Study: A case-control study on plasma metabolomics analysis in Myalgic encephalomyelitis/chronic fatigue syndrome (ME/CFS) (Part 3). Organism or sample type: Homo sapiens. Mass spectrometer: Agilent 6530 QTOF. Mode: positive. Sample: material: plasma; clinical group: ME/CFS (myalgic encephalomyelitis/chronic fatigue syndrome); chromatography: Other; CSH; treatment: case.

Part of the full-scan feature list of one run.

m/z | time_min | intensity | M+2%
198.097 | 0.42 | 4.9e4 | -
144.102 | 0.45 | 2.8e4 | -
301.143 | 0.45 | 1.2e4 | -
173.078 | 0.46 | 3.6e4 | -
162.113 | 0.46 | 3.1e4 | -
217.104 | 0.46 | 2.9e4 | -
139.051 | 0.46 | 2.0e4 | -
155.131 | 0.46 | 1.7e4 | -
195.122 | 0.46 | 5.6e4 | -
294.205 | 0.46 | 4.2e4 | -
151.096 | 0.46 | 2.8e4 | -
344.226 | 0.46 | 2.0e4 | -
239.148 | 0.46 | 1.8e4 | -
432.278 | 0.46 | 1.7e4 | -
239.222 | 0.47 | 2.0e4 | -
388.255 | 0.48 | 1.4e4 | -
264.194 | 0.49 | 1.4e6 | 2
250.179 | 0.49 | 7.4e4 | -
215.133 | 0.49 | 1.7e4 | -
187.063 | 0.49 | 1.4e4 | -
172.132 | 0.49 | 1.4e4 | -
130.159 | 0.50 | 7.2e5 | -
203.138 | 0.50 | 2.7e4 | -
193.142 | 0.50 | 1.4e4 | -
217.154 | 0.51 | 9.5e4 | -
200.073 | 0.51 | 1.7e4 | -
278.211 | 0.51 | 2.0e5 | -
325.170 | 0.51 | 7.5e4 | -
490.236 | 0.51 | 1.8e4 | -
251.182 | 0.51 | 1.4e4 | -
122.058 | 0.51 | 1.3e4 | -
167.085 | 0.52 | 2.5e5 | -
318.126 | 0.52 | 7.4e4 | -
361.194 | 0.52 | 6.6e4 | 11
375.209 | 0.52 | 4.1e4 | -
296.071 | 0.52 | 3.4e4 | -
569.153 | 0.52 | 2.0e4 | -
251.185 | 0.52 | 1.3e4 | -
207.158 | 0.55 | 7.8e4 | -
307.110 | 0.55 | 3.7e4 | -
244.191 | 0.55 | 2.0e4 | -
224.185 | 0.55 | 1.6e4 | -
163.131 | 0.55 | 1.5e4 | -
288.225 | 0.55 | 1.3e4 | -
122.062 | 0.56 | 1.3e4 | -
245.185 | 0.57 | 1.1e4 | -
297.195 | 0.60 | 2.8e4 | -
298.201 | 0.60 | 1.1e4 | -
228.195 | 0.60 | 6.1e4 | -
316.248 | 0.61 | 2.7e4 | -
187.060 | 0.65 | 1.7e4 | -
228.231 | 0.66 | 2.3e4 | -
343.293 | 0.68 | 1.2e4 | -
272.257 | 0.72 | 1.3e4 | -
341.279 | 0.79 | 3.0e5 | 4
428.383 | 0.79 | 5.6e4 | 6
385.316 | 0.79 | 2.6e4 | -
442.399 | 0.79 | 2.1e4 | -
228.267 | 0.84 | 1.6e5 | -
200.236 | 0.84 | 2.1e4 | -
122.066 | 0.85 | 1.3e4 | -
214.252 | 0.85 | 9.6e4 | -
331.217 | 0.90 | 1.8e4 | -
370.294 | 0.90 | 1.2e4 | -
230.246 | 0.90 | 1.1e4 | -
468.308 | 1.00 | 2.0e4 | -
448.325 | 1.01 | 4.1e4 | 6
269.197 | 1.05 | 3.9e4 | -
267.185 | 1.06 | 6.8e5 | -
122.065 | 1.06 | 1.3e4 | -
422.373 | 1.09 | 2.4e4 | -
494.323 | 1.10 | 2.7e4 | -
304.300 | 1.12 | 2.2e4 | -
286.273 | 1.14 | 3.6e5 | 3
268.262 | 1.14 | 5.9e4 | -
520.339 | 1.15 | 3.3e4 | 6
544.339 | 1.22 | 9.0e4 | 8
482.323 | 1.22 | 1.1e4 | -
520.339 | 1.24 | 3.6e5 | 6
247.226 | 1.29 | 4.5e4 | -
264.252 | 1.29 | 2.1e4 | -
308.278 | 1.30 | 1.4e4 | -
291.252 | 1.30 | 1.2e4 | -
466.292 | 1.35 | 3.3e4 | 8
496.339 | 1.37 | 1.2e5 | 6
546.355 | 1.44 | 2.3e4 | -
496.338 | 1.49 | 1.8e6 | 5
518.321 | 1.49 | 3.3e4 | -
991.669 | 1.49 | 2.3e4 | -
554.393 | 1.49 | 1.1e4 | -
522.354 | 1.52 | 3.9e4 | -
188.055 | 1.52 | 1.3e4 | -
722.505 | 1.61 | 1.2e4 | 13
678.477 | 1.62 | 1.3e4 | 15
590.424 | 1.63 | 1.4e4 | -
634.453 | 1.63 | 1.3e4 | -
332.329 | 1.64 | 2.3e4 | -
522.354 | 1.65 | 2.4e5 | 7
510.355 | 1.68 | 3.0e4 | 6
400.342 | 1.69 | 1.2e4 | 14
122.062 | 1.72 | 1.3e4 | -
122.065 | 1.78 | 1.2e4 | -
174.127 | 1.79 | 2.9e4 | -
284.329 | 1.81 | 1.3e4 | -
510.355 | 1.85 | 3.4e5 | 6
426.357 | 1.86 | 1.9e4 | -
122.061 | 2.01 | 1.3e4 | -
524.371 | 2.07 | 3.0e4 | -
524.370 | 2.27 | 5.4e5 | 6
613.259 | 2.27 | 1.1e4 | 46
410.261 | 2.36 | 1.5e4 | -
286.229 | 2.49 | 1.9e4 | 8
369.382 | 2.52 | 4.4e4 | -
385.377 | 2.53 | 1.6e4 | -
122.061 | 2.61 | 1.3e4 | -
122.065 | 2.67 | 1.1e4 | -
357.299 | 2.83 | 1.9e4 | -
374.325 | 2.84 | 2.4e4 | -
425.197 | 2.86 | 1.8e4 | -
430.364 | 2.88 | 2.8e4 | -
473.430 | 2.88 | 2.6e4 | -
228.198 | 2.88 | 1.6e4 | -
439.212 | 2.93 | 1.7e4 | -
345.299 | 2.94 | 3.7e4 | -
327.288 | 2.94 | 1.5e4 | -
518.368 | 2.96 | 4.3e5 | 8
588.446 | 2.96 | 1.9e5 | 8
602.462 | 2.96 | 6.9e4 | 13
523.323 | 2.96 | 6.9e4 | 8
545.378 | 2.96 | 6.8e4 | 9
501.340 | 2.96 | 2.1e4 | -
574.429 | 2.96 | 1.4e4 | -
560.409 | 2.96 | 1.3e4 | -
441.319 | 2.96 | 1.2e4 | -
122.063 | 2.99 | 1.3e4 | -
228.198 | 3.00 | 2.0e4 | -
473.429 | 3.00 | 3.0e4 | -
430.365 | 3.00 | 2.2e4 | -
345.299 | 3.03 | 3.4e5 | 4
367.280 | 3.03 | 2.9e5 | -
362.325 | 3.03 | 2.2e5 | 4
711.573 | 3.03 | 5.6e4 | -
327.288 | 3.03 | 4.9e4 | -
714.603 | 3.03 | 3.2e4 | 12
741.615 | 3.03 | 1.3e4 | -
389.336 | 3.03 | 1.2e4 | -
369.346 | 3.03 | 1.2e4 | -
522.879 | 3.04 | 3.3e4 | 9
713.594 | 3.04 | 1.2e4 | -
532.901 | 3.05 | 1.4e4 | 21
446.419 | 3.05 | 1.7e4 | -
432.402 | 3.05 | 1.6e4 | -
212.195 | 3.07 | 1.3e4 | -
239.224 | 3.09 | 3.4e4 | 42
439.213 | 3.09 | 1.5e4 | -
601.439 | 3.09 | 1.1e4 | -
225.208 | 3.10 | 8.9e4 | 32
425.196 | 3.10 | 1.9e4 | -
211.193 | 3.11 | 9.5e4 | -
213.190 | 3.11 | 3.4e4 | -
500.430 | 3.12 | 5.4e4 | -
381.299 | 3.15 | 4.3e5 | 5
284.294 | 3.15 | 2.1e4 | -
421.291 | 3.15 | 6.8e5 | 4
443.347 | 3.15 | 1.4e5 | 8
399.310 | 3.15 | 1.1e5 | 5
437.266 | 3.15 | 2.3e4 | -
413.265 | 3.15 | 2.2e4 | -
236.167 | 3.15 | 1.5e4 | -
416.336 | 3.16 | 1.0e6 | 4
339.288 | 3.16 | 6.9e4 | 5
811.568 | 3.16 | 1.5e4 | 18
280.162 | 3.16 | 1.3e4 | -
156.113 | 3.16 | 1.2e4 | -
565.944 | 3.18 | 2.1e4 | -
500.429 | 3.19 | 6.1e4 | -
486.413 | 3.19 | 4.7e4 | 7
472.398 | 3.19 | 1.7e4 | 12
458.385 | 3.19 | 1.6e4 | -
122.062 | 3.20 | 1.3e4 | -
425.197 | 3.20 | 1.5e4 | -
340.393 | 3.20 | 1.5e4 | -
310.309 | 3.23 | 1.1e4 | -
366.263 | 3.24 | 3.2e4 | -
300.288 | 3.24 | 2.6e4 | -
546.917 | 3.24 | 2.1e4 | -
376.341 | 3.24 | 1.2e4 | -
576.416 | 3.24 | 3.8e4 | 8
561.948 | 3.24 | 2.2e4 | -
489.312 | 3.24 | 1.7e4 | -
547.925 | 3.24 | 1.4e4 | -
590.432 | 3.24 | 1.3e4 | -
359.314 | 3.26 | 1.6e4 | -
563.943 | 3.29 | 1.2e5 | -
628.194 | 3.30 | 1.6e4 | -
629.196 | 3.30 | 1.1e4 | 31
550.928 | 3.34 | 1.3e4 | -
725.518 | 3.38 | 1.1e4 | -
703.507 | 3.39 | 1.3e4 | -
681.492 | 3.40 | 1.9e4 | -
